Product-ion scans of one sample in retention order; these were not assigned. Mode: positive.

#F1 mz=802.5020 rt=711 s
Mass Intensity
133.0833 35
139.1458 23
175.0891 19
183.0987 23
184.0751 20
199.0935 49
213.1003 24
216.1051 38
271.1558 38
279.1498 21
315.1888 24
331.1818 27
523.2818 21
551.2970 44
669.4185 34
729.4067 29
798.5542 72
799.5102 19
799.5673 30
800.5385 35
800.5825 23
802.5004 999

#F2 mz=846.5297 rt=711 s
Mass Intensity
211.1219 30
212.0946 29
262.1062 65
273.1293 28
287.1420 27
303.1459 34
347.2726 31
352.8153 30
375.2014 44
419.2246 40
518.9034 27
525.2920 30
595.3079 44
623.3929 39
669.3711 35
669.4381 32
713.4574 52
729.7599 30
801.4996 37
842.5881 117
843.5654 89
846.5244 999

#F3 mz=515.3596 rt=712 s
Mass Intensity
89.0525 369
121.0649 335
124.1138 177
133.0837 526
165.0903 335
177.1107 394
178.1209 192
209.1168 177
221.1375 182
233.1886 226
277.2169 487
278.2289 182
315.2375 177
320.1868 197
321.2460 399
403.2330 285
444.2654 192
451.2456 162
500.3374 182
508.8419 546
509.3499 212
515.3619 999

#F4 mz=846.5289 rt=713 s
Mass Intensity
155.0649 72
178.1260 31
233.1910 46
245.1265 26
262.1051 33
279.1564 37
331.1749 56
375.2079 39
419.2278 64
492.7362 31
524.2774 29
595.3075 44
713.4418 90
714.4400 36
733.3986 26
741.3895 30
773.4383 28
825.5557 63
842.5711 153
843.5704 31
843.6068 27
846.5280 999

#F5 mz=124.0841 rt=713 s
Mass Intensity
115.9612 102
124.0839 999

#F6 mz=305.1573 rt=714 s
Mass Intensity
113.0556 55
216.8847 72
238.9129 51
259.8265 45
266.8804 64
303.1357 47
305.1582 999

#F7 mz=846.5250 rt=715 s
Mass Intensity
89.0555 32
121.0610 28
131.0741 27
204.9977 33
232.0920 37
234.1772 33
259.1172 50
303.1397 28
331.1718 41
375.2019 36
419.2317 32
507.2860 51
611.3105 33
713.4573 48
773.4237 51
774.4473 46
808.0242 32
841.5724 33
842.5659 105
843.5659 59
844.6013 31
846.5270 999

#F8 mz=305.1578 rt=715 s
Mass Intensity
184.8788 70
255.1404 98
298.9113 49
303.1444 161
305.1581 999

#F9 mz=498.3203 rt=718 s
Mass Intensity
107.0677 59
121.0626 147
133.0845 197
147.0738 68
159.1115 103
177.1089 280
233.1919 158
254.1393 129
261.1320 61
277.2321 63
299.1742 63
430.7620 86
431.2681 116
434.2464 94
472.8008 66
487.3344 109
489.2995 103
494.3145 81
494.3970 63
495.2617 94
495.3201 999
496.3258 276

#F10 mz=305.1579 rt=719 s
Mass Intensity
144.9780 60
180.9377 69
194.9574 63
303.1406 107
305.1562 999

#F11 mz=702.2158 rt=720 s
Mass Intensity
149.0419 133
167.0553 168
223.0617 377
225.0420 410
226.0450 152
281.0523 126
285.0072 407
297.0823 150
299.0603 831
300.0620 318
355.0704 499
356.0721 239
357.0709 163
359.0298 459
371.1005 999
372.1024 297
373.0914 214
429.0918 195
430.0873 131
445.1227 351
446.1194 168
447.1198 125

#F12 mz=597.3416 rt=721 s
Mass Intensity
100.0721 48
173.0411 35
202.0450 45
222.9695 35
226.9447 51
256.9750 39
274.8189 31
277.2101 27
284.8221 37
371.2379 43
399.2295 31
415.8383 29
491.2874 39
496.1668 35
501.2489 31
538.8287 34
549.6831 34
571.7154 31
579.3229 37
594.2993 56
595.3423 284
597.3494 999

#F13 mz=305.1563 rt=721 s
Mass Intensity
90.9845 55
91.0503 201
185.8850 52
186.9462 41
224.8119 39
249.1141 52
257.2341 83
259.1186 61
260.8161 44
285.8190 58
303.1413 118
305.1596 999

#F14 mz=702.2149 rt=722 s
Mass Intensity
167.0575 151
223.0648 428
225.0435 313
267.0008 184
281.0521 107
285.0094 392
287.0070 105
297.0837 363
299.0616 575
301.0612 157
355.0714 726
356.0729 192
357.0663 119
359.0296 367
371.1041 999
372.1035 327
373.1024 253
429.0860 265
430.0943 177
431.0875 197
445.1214 559
446.1209 272

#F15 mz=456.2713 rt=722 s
Mass Intensity
121.0621 40
122.0640 36
133.0814 82
142.0882 33
145.0990 47
166.0864 67
177.1293 42
183.0987 39
184.8904 113
232.1221 39
233.1817 54
237.1351 42
316.1775 42
320.6752 40
361.2495 78
385.2145 36
389.2174 88
415.2545 37
445.2876 73
448.2763 37
453.7987 36
456.2697 999

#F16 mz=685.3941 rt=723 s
Mass Intensity
97.0597 35
149.0441 58
221.1231 40
225.0387 40
229.1621 49
260.8175 38
281.0492 32
285.0156 43
312.9477 33
328.9965 66
343.0142 33
355.0677 35
412.3484 36
429.0742 43
430.0953 32
446.1198 32
519.4047 38
572.9936 32
605.3296 42
683.3925 167
683.4363 65
685.3939 999

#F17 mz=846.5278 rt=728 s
Mass Intensity
89.0527 36
133.0877 24
171.0582 62
199.0923 34
232.0901 24
246.1049 30
311.2868 31
347.1699 34
375.1973 41
435.2363 26
507.2840 31
528.1357 24
571.9570 26
595.3464 24
713.4425 74
714.4574 41
773.4407 25
808.0105 44
842.5935 108
843.5754 140
844.5826 38
846.5262 999

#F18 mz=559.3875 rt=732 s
Mass Intensity
89.0549 540
102.0661 170
115.0462 216
121.0637 319
133.0843 525
147.0782 190
165.0956 185
177.1127 407
190.9035 139
191.1049 155
210.1196 196
233.1922 530
277.2159 582
278.2234 252
278.2516 155
359.2112 196
420.7920 149
422.7392 165
447.2608 463
497.3093 190
552.8690 340
559.3936 999

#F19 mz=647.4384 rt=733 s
Mass Intensity
87.0384 424
89.0533 905
121.0589 330
133.0831 443
134.0889 302
147.0840 603
155.1818 320
175.0903 245
177.1045 245
206.1042 245
233.1251 245
233.1909 999
234.1964 339
254.1462 283
277.2174 613
278.2201 283
303.2150 245
389.7562 273
545.3378 283
552.8584 452
581.3716 452
647.4438 867

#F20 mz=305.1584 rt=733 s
Mass Intensity
190.1068 59
234.9007 59
303.1031 29
303.1440 168
305.1584 999

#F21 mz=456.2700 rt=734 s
Mass Intensity
80.9453 44
133.0903 81
166.0832 40
171.0586 42
198.1196 46
255.1425 62
281.9150 51
303.2580 49
304.1962 46
304.2709 44
326.1982 42
363.1810 67
370.2359 42
389.2155 100
389.7197 46
408.2077 44
451.2531 55
453.2965 63
453.7950 97
454.1661 44
454.7430 63
456.2697 999

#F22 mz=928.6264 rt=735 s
Mass Intensity
89.0545 124
89.0774 56
149.0927 94
177.1137 58
195.1170 49
199.0946 87
233.1906 130
235.1949 56
254.1378 49
277.2208 124
623.0281 54
713.4415 82
714.4841 48
728.3994 58
757.4603 247
758.4816 124
759.4819 109
802.5157 48
846.5308 51
911.5979 68
926.6480 49
928.6224 999

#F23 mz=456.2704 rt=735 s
Mass Intensity
113.1279 115
121.0592 77
133.0903 87
144.0783 67
165.0878 61
177.1100 154
188.1120 164
191.1060 61
232.1321 92
265.1652 72
298.1711 74
304.2070 92
315.1866 67
329.1626 64
342.7765 87
363.1729 136
389.2185 128
407.2122 120
445.2855 228
445.7758 105
450.3071 64
456.2713 999

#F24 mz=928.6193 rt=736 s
Mass Intensity
87.0414 61
89.0547 117
133.0833 181
185.9518 52
233.1874 144
246.1160 61
259.2075 163
277.2102 73
278.2202 113
283.2169 69
369.8417 54
397.2217 61
669.4199 98
670.4215 71
727.9734 52
757.4726 365
758.4654 115
758.5055 77
759.4765 69
902.5222 65
911.5979 173
928.6179 999

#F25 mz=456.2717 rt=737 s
Mass Intensity
89.0527 104
113.1325 59
133.0845 104
134.0876 39
144.0706 44
188.0705 41
188.1044 118
190.8998 39
209.1154 50
235.1064 73
276.1626 50
280.2205 39
285.1782 41
298.1648 63
326.2011 45
348.2161 41
370.7057 48
389.2247 62
389.7190 73
407.2185 44
445.2926 38
456.2710 999

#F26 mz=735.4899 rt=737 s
Mass Intensity
107.0464 177
115.0530 198
120.0802 191
121.0614 170
131.0563 184
133.0857 255
178.1088 163
233.1889 503
234.1902 184
255.1666 170
277.2161 248
309.1937 276
321.2461 262
341.8195 170
573.7206 191
623.3687 170
661.4711 220
669.4092 588
670.4278 177
731.4230 262
732.4102 227
735.4890 999

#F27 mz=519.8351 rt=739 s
Mass Intensity
87.0423 284
89.0562 779
133.0821 999
165.0897 495
188.1025 522
190.9000 357
191.1051 495
221.1342 293
233.1887 449
253.1447 458
277.2200 733
278.2234 293
359.2167 302
453.2690 293
453.7797 522
455.2534 431
503.3041 907
509.3343 394
511.2473 367
511.3154 449
517.3585 853
519.8305 376

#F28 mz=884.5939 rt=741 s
Mass Intensity
89.0548 143
121.0660 40
131.0654 43
133.0826 144
149.1361 30
150.0655 38
177.1199 32
221.1376 60
233.1884 192
234.1867 93
277.2130 81
323.2592 32
479.2407 32
602.8557 47
639.3511 32
713.4500 340
714.4022 43
714.4500 174
715.4809 33
756.4529 41
867.5857 85
884.5941 999

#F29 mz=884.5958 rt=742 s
Mass Intensity
89.0564 89
90.0577 41
117.0662 25
131.0654 41
133.0869 34
165.0937 29
177.1140 31
233.1905 67
277.2195 69
278.2190 39
435.2239 25
454.8597 24
611.3345 24
669.4205 30
713.4497 205
714.4433 74
715.4447 25
802.4830 30
817.4833 35
867.5613 50
869.5660 30
884.6003 999

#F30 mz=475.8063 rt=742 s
Mass Intensity
87.0398 398
89.0570 468
121.0598 999
131.0651 272
133.0808 705
188.1011 587
199.1304 419
210.1167 524
233.1867 482
265.1647 552
277.2176 328
310.1198 251
407.2075 398
409.2565 468
410.2639 398
411.2257 461
459.2784 887
460.2975 293
461.2860 272
464.8152 839
467.7911 377
475.8025 719

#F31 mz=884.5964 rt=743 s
Mass Intensity
87.0384 99
89.0566 94
93.0728 27
117.0875 37
121.0608 60
133.0820 101
135.0759 37
150.0674 25
163.1117 26
177.1108 86
209.1128 43
233.1908 237
271.1649 26
275.2267 27
277.2175 80
278.2159 41
670.4802 29
713.4418 107
714.4472 163
867.5657 63
868.5626 42
884.5972 999

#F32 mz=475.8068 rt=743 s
Mass Intensity
89.0555 403
121.0610 373
133.0824 999
166.0902 268
175.0940 298
177.1081 418
211.1406 246
232.1297 320
233.1900 403
275.2318 276
324.2279 388
408.7480 492
411.2299 887
412.2467 306
412.7178 261
420.7274 268
459.2773 977
464.8077 388
465.3264 380
467.7867 522
473.3357 567
475.8051 671

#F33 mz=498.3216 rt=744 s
Mass Intensity
89.0569 50
113.1272 41
133.0837 135
144.0672 33
177.1201 34
178.1152 63
200.1345 36
209.1181 58
226.9518 63
276.1511 39
277.2212 37
278.2191 35
348.2161 74
431.2661 38
433.2442 58
433.7437 63
486.8223 52
489.3138 86
494.3243 59
495.3233 999
496.3219 277
498.3204 66

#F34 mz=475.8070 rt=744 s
Mass Intensity
89.0563 458
114.1291 353
133.0845 511
165.0864 300
177.1129 999
186.1177 300
188.1029 511
221.1387 563
233.1933 473
265.1661 473
278.2185 473
283.1818 360
326.2139 300
367.7645 526
407.2085 383
411.2318 781
451.2222 293
459.2787 683
464.8166 661
467.2945 526
473.3269 593
475.8106 541

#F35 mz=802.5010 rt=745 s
Mass Intensity
117.0875 27
155.0638 23
171.0673 21
199.0933 19
215.0898 30
233.1901 20
233.2070 26
257.1310 26
271.1551 28
306.1347 26
347.1862 26
375.2007 32
391.1944 21
551.3058 31
567.2997 25
669.4140 21
729.3926 21
781.5349 52
798.5499 113
799.5470 62
800.5488 22
802.5012 999

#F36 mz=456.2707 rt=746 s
Mass Intensity
89.0542 173
146.0931 61
155.0912 67
177.1106 47
184.8875 61
188.0984 49
198.1252 56
218.9483 54
234.2016 61
254.1299 65
278.2205 59
330.9968 65
363.3264 49
389.2373 113
407.2032 58
443.7036 56
445.2821 97
445.7827 74
445.8112 50
451.2246 72
454.2798 49
456.2714 999

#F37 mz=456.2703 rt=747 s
Mass Intensity
133.0772 59
209.1152 78
210.1140 56
215.1315 71
233.1918 157
234.1792 56
247.0999 54
271.1538 80
277.2127 68
340.1662 56
343.2007 52
348.7198 59
356.1403 56
363.1772 49
384.7635 47
389.2148 216
393.1799 63
407.2102 146
429.0958 75
445.2746 205
451.2227 54
456.2731 999

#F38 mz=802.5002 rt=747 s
Mass Intensity
119.0795 21
177.1137 27
199.0906 31
271.1501 37
287.1430 27
347.1757 22
375.1976 22
391.1974 43
392.3591 23
463.2517 51
479.2509 35
523.2860 31
552.3023 40
567.2969 23
669.4220 41
689.4065 21
781.5234 38
797.4472 21
798.5459 132
799.5284 26
799.5656 28
802.5007 999

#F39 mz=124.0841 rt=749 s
Mass Intensity
83.0556 66
116.9756 48
124.0839 999

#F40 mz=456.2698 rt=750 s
Mass Intensity
89.0560 194
91.0696 49
113.1281 65
133.0803 38
149.1115 54
165.0907 50
176.0982 38
177.1214 45
180.9788 67
234.0803 50
284.0354 38
290.8423 45
363.1782 79
374.2005 69
375.1990 50
376.2107 70
408.2081 62
430.7538 54
445.2796 52
445.7907 75
452.2458 55
456.2722 999

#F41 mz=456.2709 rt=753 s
Mass Intensity
106.9668 74
117.0899 79
133.0827 124
165.0892 142
167.0904 89
182.0878 60
202.1717 82
206.9915 68
215.0597 60
216.0938 58
222.9795 58
232.1297 110
254.1505 84
272.1526 58
321.2256 84
389.2228 260
389.7268 84
398.2217 97
441.1046 92
445.7766 137
446.7863 82
456.2743 999

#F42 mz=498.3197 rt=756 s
Mass Intensity
89.0554 71
90.0604 41
121.0566 53
133.0832 70
134.0861 73
162.9139 37
166.0874 55
190.9032 37
191.1072 61
199.1262 38
254.1396 44
298.1646 55
304.1929 36
305.2007 40
361.2429 34
363.1809 44
371.2361 45
431.2620 35
486.8237 79
494.3082 100
495.3195 999
496.3228 405

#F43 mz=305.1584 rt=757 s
Mass Intensity
80.9435 76
167.9936 37
213.1281 22
234.1406 43
245.1122 38
303.1384 108
303.1616 43
305.1577 999

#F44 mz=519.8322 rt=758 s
Mass Intensity
87.0370 380
89.0562 999
121.0621 309
133.0844 817
165.0934 349
232.1485 270
233.1906 389
276.1706 389
278.2188 626
283.1780 293
284.8135 278
304.6979 293
320.6796 285
437.2221 293
456.2483 420
476.3031 349
503.3085 666
509.3286 285
511.3101 365
516.3540 333
517.3546 824
519.8314 793

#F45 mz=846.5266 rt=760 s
Mass Intensity
199.0846 38
232.0886 32
243.1211 39
287.1484 39
331.1741 51
347.1655 37
375.2005 35
419.2227 31
435.2346 35
463.2546 28
523.2787 28
537.3472 39
567.3062 34
595.3260 37
683.3964 35
713.4449 67
773.4437 28
774.4233 32
842.5764 111
842.6549 39
843.5829 78
846.5269 999

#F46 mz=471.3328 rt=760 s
Mass Intensity
87.0466 124
89.0585 313
113.1282 213
122.0633 112
133.0840 281
135.0818 120
162.9382 156
165.0874 538
166.0838 120
177.1114 289
209.1171 317
227.1263 144
233.1960 193
234.1965 120
277.2188 365
284.1821 201
327.1917 160
359.2078 999
411.2279 337
464.8111 116
465.2598 124
471.3356 662

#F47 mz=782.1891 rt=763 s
Mass Intensity
224.0647 184
225.0388 394
233.1888 137
283.0372 160
285.0079 223
287.0056 158
297.0831 179
299.0682 300
300.0628 226
301.0646 142
302.0603 160
357.0715 139
361.0271 239
371.0983 181
373.0938 326
446.1156 131
447.1184 145
625.3951 152
713.4374 308
714.4487 147
780.5095 286
782.1906 999

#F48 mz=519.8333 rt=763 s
Mass Intensity
89.0517 291
117.0883 225
117.9903 251
133.0827 999
134.0878 218
177.1096 417
190.9004 390
277.2225 218
278.2226 291
303.2330 271
321.2415 423
354.2161 318
453.2746 476
455.2656 337
459.2830 218
472.3420 238
501.3457 232
503.3046 457
508.8344 331
509.8572 238
511.3205 364
511.8476 470

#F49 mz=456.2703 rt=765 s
Mass Intensity
89.0471 36
113.1299 96
121.0683 35
133.0814 58
147.0743 31
165.1054 58
166.0884 70
188.1045 52
210.1125 38
215.0885 34
232.1238 44
243.1192 38
277.2001 31
298.1779 32
304.1920 38
347.1757 35
389.2091 54
391.2016 44
393.2094 31
407.2100 36
436.7056 32
456.2693 999

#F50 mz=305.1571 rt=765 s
Mass Intensity
95.0035 29
162.9028 27
202.1102 29
212.2523 37
236.1588 26
252.9044 29
262.9871 40
263.8320 32
266.9801 21
302.3240 37
303.1411 253
305.1553 999

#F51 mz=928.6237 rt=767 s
Mass Intensity
89.0553 114
133.0859 58
149.0941 39
175.0993 38
177.1161 35
184.8887 36
233.1907 40
277.2286 66
277.2721 47
278.2168 55
595.3318 36
669.4149 66
713.4505 66
714.4501 38
757.4767 564
758.4718 205
759.4799 72
802.4932 36
911.5973 70
912.5765 55
912.6368 48
928.6196 999

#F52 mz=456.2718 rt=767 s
Mass Intensity
89.0538 84
103.0765 37
133.0968 39
149.0933 34
202.0779 37
210.2276 37
218.9190 37
226.1167 63
233.1944 87
234.1865 55
276.1557 70
277.2130 34
290.8238 52
326.2112 37
352.8002 34
389.2100 85
389.7232 64
390.2151 94
435.2234 36
441.3343 49
445.7743 39
456.2702 999

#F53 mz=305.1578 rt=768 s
Mass Intensity
80.9526 35
91.0506 23
115.0244 43
175.0839 36
216.8960 31
275.0728 26
280.9895 29
287.1067 40
303.0977 52
303.1458 151
305.1576 999

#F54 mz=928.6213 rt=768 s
Mass Intensity
89.0554 158
93.0732 59
121.0578 60
133.0871 139
149.0930 71
177.1096 55
233.1940 255
271.1501 81
323.0231 59
350.2426 55
352.8095 60
625.3998 59
626.3841 60
757.4744 999
758.4633 381
759.4800 108
801.5072 70
865.0479 70
911.5974 57
912.5784 62
924.0284 71
928.6238 806

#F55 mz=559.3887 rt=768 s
Mass Intensity
89.0550 714
102.0641 147
121.0715 138
131.0728 157
133.0821 999
134.0905 147
173.1142 147
177.1073 198
188.1019 138
221.1360 212
233.1909 138
235.1292 166
271.1220 180
277.2140 345
303.2303 341
321.2414 161
367.7573 180
447.2508 175
515.3594 180
549.8096 152
552.8777 285
559.3884 714

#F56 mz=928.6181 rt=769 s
Mass Intensity
89.0559 76
90.0179 56
121.0622 54
133.0827 145
135.0784 53
147.0814 97
233.1888 223
234.1920 81
247.9306 51
255.1597 101
277.2133 206
299.0668 107
355.0706 61
606.0490 56
625.3967 64
669.4241 77
713.4528 87
757.4729 819
758.4713 269
759.4807 71
760.5020 58
928.6216 999

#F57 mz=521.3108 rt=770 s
Mass Intensity
133.0809 192
144.0701 72
177.1058 89
185.9504 77
188.0999 125
190.9006 138
207.1368 97
233.1716 79
280.0459 79
287.1500 82
326.7130 79
370.7457 102
392.2446 107
455.7625 79
456.2853 102
488.3360 87
501.3470 87
503.3229 95
504.3080 143
511.3010 95
512.2808 77
521.3057 999

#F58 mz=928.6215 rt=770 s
Mass Intensity
89.0538 95
133.0837 81
147.0795 54
148.0878 49
177.1152 88
233.1837 70
243.1262 51
277.2228 69
287.1409 55
299.0581 63
448.1126 44
557.8608 48
713.4247 47
713.4723 71
757.4718 501
758.4956 192
759.4837 87
908.3426 44
911.5854 103
912.6032 47
924.0051 44
928.6216 999

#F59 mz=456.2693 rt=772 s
Mass Intensity
87.0400 73
114.1422 90
121.0637 135
133.0805 95
166.0946 73
177.1197 73
190.9039 84
210.1094 84
233.1877 107
248.1303 109
287.8138 115
303.1340 67
326.7024 73
370.2352 79
389.2171 225
405.2636 70
438.3452 70
443.2111 81
443.2534 67
445.2735 87
454.2205 73
456.2726 999

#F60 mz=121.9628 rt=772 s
Mass Intensity
103.0507 85
121.9618 999

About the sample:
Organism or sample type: Citrus sinensis
MS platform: maXis 4G
Extract: ethanol (100%)
Material: leaf
Data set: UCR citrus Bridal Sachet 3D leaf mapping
